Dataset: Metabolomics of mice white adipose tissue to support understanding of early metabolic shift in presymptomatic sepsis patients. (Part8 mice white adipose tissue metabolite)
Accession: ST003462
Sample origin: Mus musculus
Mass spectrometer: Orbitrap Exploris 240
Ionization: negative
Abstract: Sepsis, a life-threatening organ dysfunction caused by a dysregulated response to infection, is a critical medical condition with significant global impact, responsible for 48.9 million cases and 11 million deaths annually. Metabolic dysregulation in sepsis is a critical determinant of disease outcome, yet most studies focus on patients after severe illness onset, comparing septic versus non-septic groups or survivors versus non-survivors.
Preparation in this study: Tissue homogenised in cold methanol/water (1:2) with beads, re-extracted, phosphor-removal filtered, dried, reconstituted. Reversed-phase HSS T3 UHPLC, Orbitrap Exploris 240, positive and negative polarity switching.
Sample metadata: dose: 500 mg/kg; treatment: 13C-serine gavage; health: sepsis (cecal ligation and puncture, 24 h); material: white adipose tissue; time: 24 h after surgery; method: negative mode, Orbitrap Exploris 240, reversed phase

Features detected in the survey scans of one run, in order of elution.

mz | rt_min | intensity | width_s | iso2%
197.902 | 5.49 | 1.3e5 | 4 | -
170.833 | 5.49 | 1.3e5 | 8 | -
185.845 | 5.49 | 1.1e5 | 9 | -
167.928 | 5.49 | 9.3e4 | 8 | -
197.890 | 5.49 | 8.9e4 | 9 | -
193.877 | 5.49 | 8.4e4 | 9 | -
149.887 | 5.49 | 8.2e4 | 4 | -
92.920 | 5.49 | 7.1e4 | 9 | -
172.830 | 5.49 | 6.6e4 | 8 | -
161.850 | 5.49 | 6.4e4 | 3 | -
207.919 | 5.49 | 6.3e4 | 9 | -
209.834 | 5.49 | 6.1e4 | 2 | -
197.808 | 5.49 | 5.8e4 | 3 | -
243.890 | 5.49 | 5.5e4 | 3 | -
201.889 | 5.49 | 5.3e4 | 3 | -
187.873 | 5.49 | 4.4e4 | 3 | -
112.040 | 5.50 | 3.3e5 | 2 | -
102.949 | 5.50 | 3.2e5 | 9 | -
273.055 | 5.51 | 3.3e5 | 4 | -
307.016 | 5.51 | 2.4e5 | 2 | -
363.050 | 5.51 | 1.8e5 | 2 | -
512.156 | 5.51 | 1.6e5 | 3 | -
386.039 | 5.51 | 1.4e5 | 4 | -
326.060 | 5.51 | 1.4e5 | 3 | -
265.083 | 5.51 | 1.4e5 | 3 | -
463.983 | 5.51 | 1.2e5 | 4 | -
321.001 | 5.51 | 1.1e5 | 3 | -
263.026 | 5.51 | 1.1e5 | 2 | -
331.030 | 5.51 | 8.6e4 | 4 | -
315.049 | 5.51 | 7.8e4 | 4 | -
436.136 | 5.51 | 7.4e4 | 3 | -
742.926 | 5.51 | 6.2e4 | 3 | -
335.044 | 5.51 | 6.1e4 | 5 | -
298.984 | 5.51 | 6.0e4 | 4 | -
346.162 | 5.51 | 5.4e4 | 4 | -
434.980 | 5.51 | 5.1e4 | 4 | -
325.014 | 5.51 | 4.8e4 | 3 | -
465.983 | 5.51 | 4.6e4 | 3 | -
571.292 | 5.52 | 3.4e5 | 3 | -
475.983 | 5.52 | 3.4e5 | 4 | -
434.140 | 5.52 | 3.2e5 | 3 | -
272.125 | 5.52 | 2.7e5 | 3 | -
400.178 | 5.52 | 2.6e5 | 3 | -
299.992 | 5.52 | 2.5e5 | 4 | -
232.931 | 5.52 | 2.4e5 | 7 | -
217.119 | 5.52 | 2.2e5 | 3 | -
180.034 | 5.52 | 2.0e5 | 3 | -
588.344 | 5.52 | 1.6e5 | 2 | -
394.162 | 5.52 | 1.4e5 | 3 | -
437.145 | 5.52 | 1.2e5 | 3 | -
143.952 | 5.52 | 1.1e5 | 3 | -
199.007 | 5.52 | 1.1e5 | 4 | -
229.937 | 5.52 | 1.1e5 | 7 | -
577.156 | 5.52 | 8.2e4 | 3 | -
366.130 | 5.52 | 7.7e4 | 3 | -
316.057 | 5.52 | 7.4e4 | 4 | -
615.303 | 5.52 | 7.2e4 | 4 | -
368.194 | 5.52 | 7.1e4 | 3 | -
360.178 | 5.52 | 6.9e4 | 3 | -
262.018 | 5.52 | 6.8e4 | 5 | -
603.107 | 5.52 | 6.8e4 | 3 | -
301.152 | 5.52 | 6.4e4 | 4 | -
255.044 | 5.52 | 6.2e4 | 3 | -
305.989 | 5.52 | 5.8e4 | 4 | -
203.087 | 5.52 | 5.4e4 | 5 | -
429.977 | 5.52 | 5.3e4 | 5 | -
175.942 | 5.52 | 5.1e4 | 10 | -
344.007 | 5.52 | 5.0e4 | 3 | -
306.028 | 5.52 | 4.6e4 | 3 | -
359.055 | 5.53 | 3.0e5 | 3 | -
382.011 | 5.53 | 2.7e5 | 3 | -
443.162 | 5.53 | 2.7e5 | 3 | -
447.177 | 5.53 | 2.6e5 | 3 | -
154.089 | 5.53 | 2.5e5 | 3 | -
125.036 | 5.53 | 2.3e5 | 3 | -
171.116 | 5.53 | 2.2e5 | 3 | -
188.941 | 5.53 | 1.5e5 | 8 | -
616.290 | 5.53 | 1.5e5 | 3 | -
85.029 | 5.53 | 1.4e5 | 3 | -
591.106 | 5.53 | 1.3e5 | 3 | -
162.982 | 5.53 | 1.2e5 | 11 | -
302.080 | 5.53 | 1.1e5 | 3 | -
157.931 | 5.53 | 1.1e5 | 6 | -
309.113 | 5.53 | 1.1e5 | 3 | -
240.109 | 5.53 | 1.0e5 | 3 | -
300.066 | 5.53 | 1.0e5 | 3 | -
639.246 | 5.53 | 9.6e4 | 3 | -
743.418 | 5.53 | 9.6e4 | 3 | -
110.976 | 5.53 | 9.4e4 | 4 | -
185.947 | 5.53 | 9.2e4 | 4 | -
331.115 | 5.53 | 7.6e4 | 3 | -
272.048 | 5.53 | 7.2e4 | 3 | -
405.073 | 5.53 | 6.9e4 | 3 | -
476.139 | 5.53 | 6.6e4 | 3 | -
186.934 | 5.53 | 5.9e4 | 4 | -
290.057 | 5.53 | 5.5e4 | 3 | -
203.074 | 5.53 | 5.5e4 | 5 | -
151.051 | 5.53 | 5.4e4 | 3 | -
448.010 | 5.53 | 4.9e4 | 3 | -
87.009 | 5.53 | 4.9e4 | 9 | -
